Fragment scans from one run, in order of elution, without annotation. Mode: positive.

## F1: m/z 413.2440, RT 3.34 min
-----
(338.927 100)
(395.061 70)
(356.244 46)
(334.843 40)
(357.968 36)
(353.228 34)
(353.187 26)
(331.137 23)
(367.022 20)
(239.811 18)
(373.238 18)
(350.059 17)
(375.145 17)
(290.846 16)
-----

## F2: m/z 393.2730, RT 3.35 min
-----
(338.931 100)
(354.227 88)
(251.936 88)
(273.261 72)
(51.936 72)
(223.091 71)
(225.103 71)
(245.148 67)
(283.927 65)
(327.934 64)
(361.730 49)
(117.031 47)
(214.019 42)
(349.045 41)
-----

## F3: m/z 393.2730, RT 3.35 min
-----
(313.193 100)
(261.023 68)
(354.228 67)
(354.214 60)
(336.180 50)
(351.068 50)
(206.877 45)
(349.069 39)
(294.837 35)
(349.198 35)
(334.196 30)
(355.246 29)
(351.131 28)
(375.082 28)
-----

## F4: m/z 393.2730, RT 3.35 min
-----
(338.923 100)
(279.099 96)
(298.917 91)
(276.886 66)
(349.045 63)
(308.914 56)
(349.064 55)
(351.071 51)
(310.020 50)
(282.886 47)
(354.222 45)
(313.191 38)
(193.019 38)
(352.357 37)
-----

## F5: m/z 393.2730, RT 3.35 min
-----
(335.898 100)
(355.245 80)
(303.167 79)
(291.160 62)
(371.888 61)
(354.226 60)
(317.124 57)
(349.061 57)
(223.989 50)
(356.231 47)
(266.981 43)
(351.072 43)
(350.876 42)
(354.981 42)
-----

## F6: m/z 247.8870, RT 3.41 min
-----
(188.905 100)
(206.915 43)
(188.916 27)
(144.920 24)
(206.923 22)
(162.017 18)
(209.026 11)
(206.015 10)
(149.138 9)
(191.998 9)
(116.964 7)
(210.991 6)
(127.030 6)
(160.902 6)
-----

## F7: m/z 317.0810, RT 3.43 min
-----
(233.898 100)
(161.921 73)
(234.913 57)
(279.091 44)
(206.914 42)
(279.912 39)
(188.903 35)
(220.931 25)
(214.042 25)
(276.981 24)
(258.997 23)
(184.046 21)
(168.989 20)
(180.866 20)
-----

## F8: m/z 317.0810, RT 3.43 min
-----
(233.906 100)
(189.914 96)
(161.921 76)
(234.903 68)
(265.915 59)
(188.906 44)
(279.088 42)
(187.918 33)
(234.916 31)
(204.953 26)
(230.884 24)
(206.915 23)
(246.020 23)
(179.901 22)
-----

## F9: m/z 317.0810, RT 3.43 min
-----
(233.904 100)
(206.919 78)
(189.912 71)
(188.906 70)
(279.085 47)
(251.914 45)
(234.907 41)
(216.944 35)
(161.920 34)
(258.949 29)
(257.957 28)
(294.927 26)
(234.923 24)
(223.822 22)
-----

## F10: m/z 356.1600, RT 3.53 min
-----
(289.033 100)
(160.992 52)
(289.050 46)
(340.244 43)
(314.090 35)
(291.040 28)
(177.111 26)
(255.876 23)
(271.028 22)
(290.034 17)
(317.022 17)
(338.939 16)
(195.118 13)
(144.960 12)
-----

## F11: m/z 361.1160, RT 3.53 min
-----
(291.036 100)
(214.917 23)
(321.018 20)
(361.114 20)
(160.972 20)
(319.028 17)
(293.021 16)
(347.043 15)
(279.915 15)
(286.031 14)
(319.056 14)
(276.948 13)
(289.034 12)
(315.140 11)
-----

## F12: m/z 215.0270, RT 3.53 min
-----
(131.931 100)
(133.926 45)
(90.903 40)
(177.033 15)
(178.015 11)
(155.071 10)
(173.059 6)
(149.944 6)
(175.000 5)
(132.934 5)
(196.139 5)
(201.050 5)
(141.013 4)
-----

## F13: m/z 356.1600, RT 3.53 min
-----
(289.037 100)
(271.020 88)
(160.990 68)
(283.175 54)
(291.033 45)
(340.238 38)
(273.029 30)
(127.886 29)
(255.870 29)
(271.035 28)
(258.876 25)
(319.048 23)
(276.985 21)
(190.986 19)
-----

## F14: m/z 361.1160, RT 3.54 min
-----
(242.972 100)
(235.962 81)
(305.000 71)
(248.882 63)
(291.042 55)
(319.037 54)
(319.011 53)
(267.995 45)
(293.033 45)
(231.008 43)
(241.988 40)
(283.868 37)
(274.968 37)
(347.055 37)
-----

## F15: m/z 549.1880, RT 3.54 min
-----
(259.076 100)
(477.128 46)
(241.058 29)
(342.975 17)
(260.078 16)
(397.926 16)
(413.825 15)
(414.129 14)
(419.822 12)
(438.066 12)
(442.500 11)
(493.882 11)
(428.075 10)
(193.056 10)
-----

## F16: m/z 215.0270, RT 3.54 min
-----
(131.930 100)
(133.929 33)
(90.903 20)
(155.070 17)
(135.929 9)
(132.934 9)
(178.014 8)
(145.143 7)
(148.018 6)
(92.899 6)
(160.004 6)
(173.028 5)
(201.052 5)
(153.071 5)
-----

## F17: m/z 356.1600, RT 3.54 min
-----
(160.980 100)
(340.241 99)
(289.030 90)
(289.187 84)
(254.877 83)
(256.873 67)
(291.041 58)
(341.246 42)
(319.038 41)
(258.878 37)
(246.875 36)
(310.990 36)
(190.982 35)
(266.985 32)
-----

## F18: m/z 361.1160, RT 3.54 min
-----
(279.991 100)
(347.039 82)
(309.913 78)
(319.058 70)
(323.032 69)
(188.912 64)
(321.818 64)
(317.038 58)
(278.951 50)
(272.967 49)
(342.215 46)
(299.030 42)
(233.019 39)
(275.171 37)
-----

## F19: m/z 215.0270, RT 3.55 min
-----
(131.931 100)
(90.903 43)
(133.929 34)
(92.901 17)
(132.931 11)
(178.009 10)
(133.915 9)
(105.038 8)
(132.009 8)
(156.956 7)
(201.041 7)
(201.051 6)
(102.015 5)
(174.975 5)
-----

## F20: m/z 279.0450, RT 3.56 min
-----
(201.046 100)
(153.119 9)
(202.054 9)
-----

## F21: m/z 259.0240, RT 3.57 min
-----
(133.004 100)
(204.937 44)
(241.062 31)
(153.052 28)
(244.109 21)
(171.054 21)
(217.019 19)
(178.999 19)
(215.084 18)
(220.963 17)
(173.041 17)
(240.942 17)
(216.200 16)
(209.980 16)
-----

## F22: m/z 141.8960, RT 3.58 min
-----
(102.014 100)
(60.987 14)
(120.024 11)
(60.992 4)
-----

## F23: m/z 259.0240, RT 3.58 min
-----
(133.003 100)
(241.063 45)
(188.989 43)
(197.040 31)
(175.031 29)
(127.034 27)
(243.118 27)
(178.922 24)
(147.031 23)
(199.017 20)
(160.918 20)
(176.019 19)
(103.000 18)
(153.053 17)
-----

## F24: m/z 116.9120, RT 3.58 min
-----
(77.036 100)
-----

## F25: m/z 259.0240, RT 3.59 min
-----
(133.002 100)
(176.927 46)
(215.086 34)
(218.046 18)
(182.005 17)
(221.037 17)
(243.113 16)
(199.022 15)
(62.002 14)
(178.968 13)
(217.033 13)
(225.072 12)
(171.052 11)
(177.035 11)
-----

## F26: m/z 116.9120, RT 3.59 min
-----
(77.040 100)
-----

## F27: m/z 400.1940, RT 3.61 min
-----
(327.198 100)
(133.084 97)
(89.060 62)
(73.030 52)
(177.111 42)
(99.088 36)
(330.835 35)
(144.045 32)
(316.959 26)
(218.228 25)
(89.095 23)
(271.841 23)
(159.178 22)
(105.034 22)
-----

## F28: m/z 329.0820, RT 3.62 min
-----
(195.932 100)
(197.929 47)
(150.983 45)
(292.922 38)
(172.857 30)
(310.931 25)
(212.947 23)
(202.902 19)
(122.932 18)
(201.877 18)
(264.087 17)
(218.868 16)
(267.147 15)
(241.949 15)
-----

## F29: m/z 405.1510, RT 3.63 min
-----
(368.236 100)
(327.208 69)
(318.989 25)
(161.925 19)
(345.218 19)
(325.189 19)
(322.889 16)
(388.120 15)
(345.231 12)
(278.892 12)
(182.992 12)
(314.360 11)
(323.228 11)
(348.883 11)
-----

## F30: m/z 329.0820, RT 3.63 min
-----
(195.927 100)
(197.929 83)
(230.919 37)
(238.888 23)
(292.928 19)
(288.024 16)
(246.864 14)
(296.162 12)
(190.869 12)
(309.974 12)
(247.937 11)
(200.877 11)
(226.909 11)
(250.921 11)
-----

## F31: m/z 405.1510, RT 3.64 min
-----
(368.239 100)
(327.209 42)
(345.230 18)
(325.200 11)
(300.093 10)
(316.132 10)
(320.896 9)
(366.050 8)
(319.976 8)
(324.904 8)
(233.119 8)
(229.100 6)
(322.093 6)
(213.066 5)
-----

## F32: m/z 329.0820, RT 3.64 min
-----
(195.931 100)
(197.933 31)
(202.875 30)
(208.902 28)
(292.927 22)
(190.946 17)
(269.825 14)
(246.874 13)
(254.873 12)
(246.895 11)
(150.014 11)
(252.953 11)
(249.926 10)
(292.915 10)
-----

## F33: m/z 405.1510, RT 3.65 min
-----
(327.210 100)
(368.236 100)
(325.194 27)
(345.219 26)
(209.112 15)
(320.887 15)
(304.193 15)
(326.827 14)
(301.091 14)
(367.045 13)
(349.875 13)
(259.906 13)
(322.883 13)
(368.264 12)
-----

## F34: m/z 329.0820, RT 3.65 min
-----
(195.931 100)
(292.923 68)
(283.116 52)
(197.925 38)
(246.864 29)
(135.929 24)
(254.938 21)
(291.036 18)
(310.935 18)
(269.027 17)
(254.912 16)
(195.003 16)
(241.059 15)
(209.984 15)
-----

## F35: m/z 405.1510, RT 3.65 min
-----
(327.210 100)
(368.234 67)
(304.929 39)
(327.225 34)
(368.266 31)
(323.184 24)
(283.001 23)
(260.869 22)
(318.950 21)
(298.906 20)
(325.194 20)
(97.100 20)
(281.205 19)
(327.191 16)
-----

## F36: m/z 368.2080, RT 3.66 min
-----
(327.081 100)
(352.742 43)
(328.085 39)
(209.070 29)
(267.008 25)
(226.876 25)
(311.909 24)
(300.100 24)
(227.093 22)
(348.026 22)
(285.163 19)
(356.061 18)
(327.175 17)
(289.855 16)
-----

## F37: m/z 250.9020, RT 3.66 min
-----
(192.992 100)
(191.014 67)
(194.972 51)
(209.022 25)
(194.992 22)
(192.011 18)
(211.003 18)
(212.980 16)
(217.985 13)
(220.998 12)
(177.160 10)
(211.058 9)
(227.036 8)
(160.959 8)
-----

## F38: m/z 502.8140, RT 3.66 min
-----
(204.954 100)
(461.225 60)
(461.189 38)
(379.016 36)
(433.198 29)
(368.854 25)
(467.843 25)
(383.863 25)
(416.199 24)
(388.877 22)
(464.167 22)
(222.962 21)
(412.348 21)
(367.971 21)
-----

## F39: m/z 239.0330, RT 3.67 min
-----
(197.928 100)
(220.988 34)
(183.932 17)
(222.987 16)
(142.899 16)
(140.964 15)
(115.037 14)
(142.907 13)
(199.018 13)
(196.933 12)
(197.039 12)
(221.995 11)
(137.924 10)
(199.062 10)
-----

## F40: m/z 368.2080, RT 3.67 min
-----
(325.000 100)
(325.994 88)
(327.080 73)
(247.800 70)
(327.065 64)
(250.918 49)
(303.183 48)
(310.949 45)
(327.168 38)
(216.039 31)
(241.874 31)
(255.939 30)
(262.848 29)
(280.002 29)
-----

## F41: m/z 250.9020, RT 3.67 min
-----
(192.994 100)
(191.015 80)
(194.971 45)
(193.996 18)
(209.023 17)
(211.004 15)
(192.019 14)
(210.025 14)
(176.957 12)
(194.150 10)
(212.981 7)
(176.968 6)
(209.035 6)
(195.973 6)
-----

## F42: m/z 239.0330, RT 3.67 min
-----
(197.929 100)
(220.990 68)
(226.989 64)
(199.017 36)
(183.931 34)
(142.903 30)
(197.041 23)
(176.954 15)
(222.982 13)
(198.040 13)
(155.128 13)
(196.939 12)
(122.934 12)
(195.929 11)
-----

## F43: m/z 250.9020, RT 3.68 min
-----
(192.994 100)
(191.013 79)
(194.973 19)
(192.015 13)
(194.989 9)
(209.021 9)
(211.010 8)
(210.993 8)
(176.965 8)
(195.976 7)
(131.048 7)
(161.986 7)
(212.983 7)
(210.026 6)
-----

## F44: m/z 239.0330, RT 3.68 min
-----
(197.927 100)
(220.987 27)
(197.040 25)
(183.934 22)
(199.023 20)
(177.055 14)
(155.030 14)
(176.995 13)
(198.036 12)
(157.044 11)
(198.924 10)
(195.934 9)
(197.007 9)
(124.939 9)
-----

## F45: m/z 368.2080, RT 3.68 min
-----
(327.079 100)
(328.079 37)
(303.181 33)
(194.857 30)
(327.040 26)
(299.090 23)
(325.002 22)
(276.887 21)
(281.914 21)
(211.902 18)
(326.185 17)
(327.179 17)
(280.970 16)
(216.821 15)
-----

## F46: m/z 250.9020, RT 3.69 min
-----
(191.010 100)
(192.991 97)
(194.976 40)
(209.025 38)
(193.999 29)
(212.990 24)
(194.962 23)
(153.134 20)
(176.963 19)
(194.989 18)
(210.990 16)
(205.016 15)
(192.014 13)
(170.965 13)
-----

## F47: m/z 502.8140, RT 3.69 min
-----
(433.239 100)
(461.180 80)
(222.964 55)
(299.842 54)
(468.120 54)
(415.181 38)
(465.198 37)
(375.257 35)
(462.194 34)
(461.229 34)
(389.820 33)
(292.935 32)
(427.816 31)
(405.178 31)
-----

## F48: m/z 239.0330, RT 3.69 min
-----
(197.928 100)
(183.932 30)
(142.906 20)
(199.014 18)
(199.029 14)
(159.021 11)
(225.079 11)
(197.038 10)
(195.923 9)
(158.910 8)
(201.034 8)
(183.030 7)
(181.917 7)
(170.978 7)
-----

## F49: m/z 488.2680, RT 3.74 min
-----
(89.060 100)
(73.028 83)
(415.250 66)
(133.086 65)
(177.113 43)
(488.272 40)
(288.234 29)
(419.230 26)
(265.165 25)
(251.918 23)
(408.125 19)
(116.009 19)
(205.108 19)
(204.147 18)
-----

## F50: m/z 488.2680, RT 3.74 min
-----
(133.085 100)
(89.059 81)
(415.248 77)
(444.226 60)
(217.025 58)
(488.261 52)
(428.956 33)
(408.128 27)
(287.850 23)
(87.046 22)
(452.967 22)
(347.822 19)
(443.252 19)
(443.230 19)
-----

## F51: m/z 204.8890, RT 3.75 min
-----
(166.963 100)
(138.965 49)
(165.113 33)
(146.965 29)
(164.971 22)
(163.996 20)
(120.955 20)
(148.958 19)
(162.999 17)
(150.063 15)
(123.966 15)
(170.036 13)
(126.959 13)
(187.124 11)
-----

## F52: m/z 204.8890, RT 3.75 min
-----
(166.956 100)
(138.963 59)
(146.969 48)
(164.980 47)
(148.965 24)
(168.975 21)
(171.097 17)
(115.048 16)
(135.010 16)
(156.976 15)
(166.009 14)
(163.995 13)
(148.955 12)
(120.959 11)
-----

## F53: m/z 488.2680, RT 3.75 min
-----
(73.030 100)
(199.021 61)
(378.003 35)
(385.427 34)
(377.130 34)
(488.265 34)
(415.253 32)
(89.059 31)
(313.901 29)
(313.041 24)
(133.089 23)
(374.926 22)
(448.993 22)
(349.852 22)
-----

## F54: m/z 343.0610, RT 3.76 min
-----
(237.072 100)
(255.084 48)
(325.088 25)
(189.034 21)
(193.080 20)
(238.072 17)
(281.099 17)
(171.027 13)
(233.059 12)
(171.015 12)
(155.071 12)
(215.049 7)
(145.043 7)
(194.086 6)
-----

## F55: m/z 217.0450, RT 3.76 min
-----
(133.927 100)
(96.962 66)
(137.986 38)
(160.002 31)
(201.046 26)
(134.938 26)
(177.047 23)
(178.102 22)
(178.017 21)
(179.016 21)
(137.108 18)
(92.901 16)
(147.085 16)
(113.929 14)
-----

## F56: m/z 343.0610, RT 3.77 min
-----
(237.070 100)
(171.024 32)
(255.082 31)
(193.083 17)
(281.102 16)
(325.088 16)
(189.033 15)
(233.059 12)
(301.079 9)
(171.059 9)
(155.070 8)
(194.079 7)
(215.050 7)
(237.184 6)
-----

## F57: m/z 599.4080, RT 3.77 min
-----
(292.070 100)
(439.910 88)
(561.131 81)
(583.436 62)
(427.028 60)
(352.857 50)
(560.363 42)
(392.049 41)
(424.465 40)
(454.755 38)
(246.966 36)
(433.046 36)
(479.899 34)
(494.130 34)
-----

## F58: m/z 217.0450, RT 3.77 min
-----
(133.930 100)
(178.014 64)
(96.961 52)
(148.019 20)
(137.987 19)
(160.002 17)
(135.925 16)
(141.008 15)
(177.050 15)
(177.039 13)
(134.924 12)
(92.901 11)
(128.060 10)
(157.059 10)
-----

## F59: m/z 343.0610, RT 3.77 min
-----
(237.070 100)
(193.081 27)
(171.023 27)
(189.032 19)
(172.864 17)
(255.082 16)
(238.075 14)
(325.091 13)
(281.098 12)
(128.874 12)
(197.866 9)
(219.057 7)
(238.980 6)
(289.792 6)
-----

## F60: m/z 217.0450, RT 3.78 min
-----
(133.928 100)
(96.960 56)
(92.901 52)
(178.013 43)
(159.998 29)
(201.049 19)
(156.976 15)
(198.026 12)
(128.947 12)
(134.929 12)
(137.994 11)
(130.030 9)
(133.960 8)
(138.963 8)
-----

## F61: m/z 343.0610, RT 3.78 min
-----
(237.068 100)
(255.081 50)
(284.920 28)
(301.061 28)
(189.031 26)
(193.084 23)
(171.028 19)
(172.866 18)
(259.847 16)
(238.077 16)
(326.096 16)
(301.077 14)
(260.947 13)
(282.928 13)
-----

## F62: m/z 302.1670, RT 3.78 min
-----
(259.075 100)
(223.864 83)
(171.026 31)
(172.864 28)
(262.833 22)
(196.931 21)
(264.925 21)
(197.938 19)
(218.054 19)
(223.006 19)
(188.892 19)
(231.912 18)
(214.921 17)
(214.942 17)
-----

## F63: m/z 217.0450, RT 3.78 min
-----
(133.928 100)
(96.962 25)
(137.986 20)
(178.014 17)
(70.955 12)
(179.035 11)
(201.052 10)
(138.965 8)
(92.900 8)
(134.931 7)
(141.013 6)
(128.066 5)
(105.015 5)
(118.970 5)
-----

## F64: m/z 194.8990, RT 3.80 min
-----
(116.977 100)
(106.992 50)
(158.003 48)
(113.965 44)
(72.938 27)
(155.028 15)
(113.018 10)
(72.986 7)
(78.997 7)
(111.971 6)
(153.014 5)
(115.983 5)
(154.967 5)
-----

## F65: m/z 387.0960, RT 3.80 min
-----
(259.075 100)
(215.084 14)
(260.083 12)
(241.064 5)
(171.061 5)
(197.038 5)
-----

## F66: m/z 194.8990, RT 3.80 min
-----
(116.977 100)
(106.993 54)
(113.966 46)
(158.003 46)
(72.940 22)
(155.026 7)
(173.040 7)
(138.963 7)
(70.948 6)
(135.003 6)
(72.986 5)
(153.015 5)
-----

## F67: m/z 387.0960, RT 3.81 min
-----
(259.076 100)
(215.087 15)
(260.086 11)
(171.060 7)
(197.039 7)
(260.072 6)
(143.031 5)
(241.069 5)
(263.917 5)
(327.207 4)
-----

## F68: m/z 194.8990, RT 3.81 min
-----
(116.977 100)
(106.994 55)
(113.963 41)
(158.003 36)
(72.939 20)
(134.998 12)
(113.976 10)
(72.987 5)
(155.031 5)
(78.999 5)
(115.963 5)
(135.044 4)
-----

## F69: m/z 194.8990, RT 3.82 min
-----
(116.977 100)
(113.966 67)
(106.994 59)
(158.003 56)
(72.938 13)
(88.980 13)
(78.999 13)
(72.987 9)
(111.961 9)
(115.976 7)
(154.991 6)
(155.010 6)
(113.019 5)
-----

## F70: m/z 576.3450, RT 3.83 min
-----
(89.059 100)
(391.460 89)
(186.955 83)
(489.335 71)
(94.129 66)
(287.850 66)
(314.295 66)
(133.088 62)
(498.581 57)
(377.774 56)
(391.405 55)
(73.029 54)
(157.992 52)
(436.691 51)
-----

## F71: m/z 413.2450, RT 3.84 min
-----
(338.928 100)
(285.883 75)
(305.820 75)
(353.225 63)
(281.910 53)
(311.213 48)
(322.941 40)
(355.242 38)
(373.253 38)
(395.052 37)
(105.034 32)
(375.162 32)
(396.268 31)
(334.023 30)
-----

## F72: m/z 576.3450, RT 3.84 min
-----
(458.914 100)
(133.089 82)
(477.922 80)
(73.029 79)
(475.055 67)
(140.068 67)
(460.932 58)
(177.109 57)
(286.108 56)
(439.386 46)
(421.395 37)
(161.090 33)
(323.006 33)
(394.865 33)
-----

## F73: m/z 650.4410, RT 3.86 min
-----
(448.832 100)
(482.349 76)
(489.844 72)
(551.121 49)
(535.006 36)
(345.741 33)
(492.171 33)
(530.904 31)
(636.157 30)
(537.988 28)
(121.094 26)
(488.993 25)
(535.078 25)
(590.466 24)
-----

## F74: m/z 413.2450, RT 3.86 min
-----
(177.083 100)
(338.935 96)
(338.920 90)
(334.841 84)
(334.029 77)
(353.223 74)
(331.841 69)
(368.248 69)
(315.367 66)
(336.937 65)
(373.237 56)
(304.259 51)
(357.102 50)
(173.968 47)
-----

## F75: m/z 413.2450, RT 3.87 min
-----
(338.928 100)
(395.070 72)
(355.122 53)
(290.841 44)
(175.092 37)
(234.972 36)
(355.243 35)
(283.983 33)
(396.070 29)
(181.078 28)
(336.808 28)
(351.083 25)
(258.858 24)
(372.167 24)
-----

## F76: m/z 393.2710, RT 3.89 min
-----
(278.947 100)
(314.833 82)
(349.056 76)
(356.235 70)
(354.222 63)
(257.945 55)
(163.137 47)
(130.153 44)
(104.913 38)
(98.982 37)
(321.232 35)
(374.347 35)
(336.151 34)
(351.078 34)
-----

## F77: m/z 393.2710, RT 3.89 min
-----
(346.071 100)
(313.201 92)
(257.911 82)
(350.871 76)
(334.910 75)
(196.919 55)
(221.866 50)
(354.216 41)
(349.052 40)
(193.012 39)
(338.925 38)
(354.008 35)
(116.972 35)
(240.984 35)
-----

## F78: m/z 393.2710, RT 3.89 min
-----
(253.099 100)
(276.878 56)
(295.896 50)
(69.073 45)
(349.052 43)
(296.261 37)
(298.853 36)
(331.209 36)
(355.195 33)
(232.929 32)
(254.864 31)
(268.188 30)
(311.174 28)
(261.216 28)
-----

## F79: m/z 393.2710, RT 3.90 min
-----
(349.051 100)
(354.222 98)
(271.932 89)
(277.931 83)
(255.928 82)
(207.052 72)
(311.177 71)
(258.995 70)
(351.152 70)
(354.243 65)
(313.199 65)
(311.036 64)
(249.845 63)
(314.118 62)
-----

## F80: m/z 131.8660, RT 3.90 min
-----
(70.034 100)
(56.325 78)
(68.132 72)
(66.557 61)
(99.432 57)
(102.515 57)
(51.432 56)
(67.263 50)
(54.992 48)
(63.981 45)
(64.662 45)
-----

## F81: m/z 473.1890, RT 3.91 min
-----
(473.195 100)
(415.178 19)
(433.224 16)
(259.079 15)
(415.089 12)
(327.230 10)
(433.203 10)
(189.081 8)
(388.144 8)
(194.964 8)
(259.068 7)
(409.039 7)
(300.354 6)
(433.183 6)
-----

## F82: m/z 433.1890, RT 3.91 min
-----
(393.294 100)
(351.209 69)
(305.203 64)
(394.296 54)
(396.267 47)
(353.224 46)
(155.070 34)
(325.203 21)
(276.882 17)
(350.886 17)
(160.913 16)
(355.243 16)
(396.175 14)
(294.861 13)
-----

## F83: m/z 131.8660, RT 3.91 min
-----
(107.058 100)
(84.937 95)
(118.072 83)
(58.066 66)
-----

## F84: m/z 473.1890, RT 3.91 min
-----
(473.195 100)
(351.126 29)
(286.936 19)
(374.368 16)
(415.185 15)
(433.186 14)
(325.003 13)
(259.072 13)
(395.898 11)
(370.808 10)
(359.345 10)
(438.759 9)
(402.039 9)
(268.202 8)
-----

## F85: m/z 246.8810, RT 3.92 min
-----
(188.904 100)
(206.917 73)
(187.008 37)
(121.001 33)
(206.004 30)
(206.931 24)
(189.014 22)
(188.921 21)
(189.913 20)
(188.030 17)
(190.209 15)
(166.899 14)
(192.977 13)
(161.923 13)
-----

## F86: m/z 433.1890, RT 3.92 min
-----
(393.300 100)
(351.209 41)
(353.224 39)
(396.274 23)
(395.070 17)
(305.205 16)
(394.312 14)
(355.236 14)
(396.182 12)
(396.209 11)
(325.194 11)
(352.883 9)
(327.957 9)
(394.345 8)
-----

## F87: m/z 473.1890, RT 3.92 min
-----
(415.184 100)
(433.196 67)
(372.830 53)
(435.341 45)
(361.392 43)
(314.958 42)
(302.889 41)
(431.961 40)
(331.042 33)
(248.927 32)
(287.049 31)
(301.003 31)
(341.998 31)
(453.048 31)
-----

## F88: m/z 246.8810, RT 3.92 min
-----
(188.907 100)
(206.917 46)
(132.956 18)
(144.919 18)
(186.970 16)
(205.913 12)
(158.962 9)
(207.018 9)
(188.025 9)
(122.090 9)
(229.072 9)
(200.084 8)
(133.923 8)
(162.984 7)
-----

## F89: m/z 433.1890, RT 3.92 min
-----
(393.298 100)
(351.212 45)
(353.229 39)
(396.266 36)
(394.297 21)
(355.244 20)
(394.254 15)
(352.222 11)
(315.195 11)
(237.124 10)
(305.208 9)
(347.418 8)
(353.170 8)
(305.193 8)
-----

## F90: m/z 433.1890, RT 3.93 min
-----
(353.222 100)
(351.207 89)
(393.291 64)
(276.878 38)
(394.312 37)
(355.239 35)
(396.268 29)
(394.293 27)
(393.308 26)
(354.228 24)
(396.176 21)
(395.063 21)
(393.051 21)
(353.202 20)
-----

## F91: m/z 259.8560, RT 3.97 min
-----
(204.949 100)
(133.001 68)
(160.963 31)
(222.957 24)
(168.028 21)
(160.955 13)
(150.972 13)
(219.060 13)
(63.952 12)
(238.904 11)
(116.049 11)
(143.034 11)
(197.032 10)
(134.998 10)
-----

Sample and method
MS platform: Xevo TQ MS
Run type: blank
Project: L psaliote H35 pure compared on three substrates
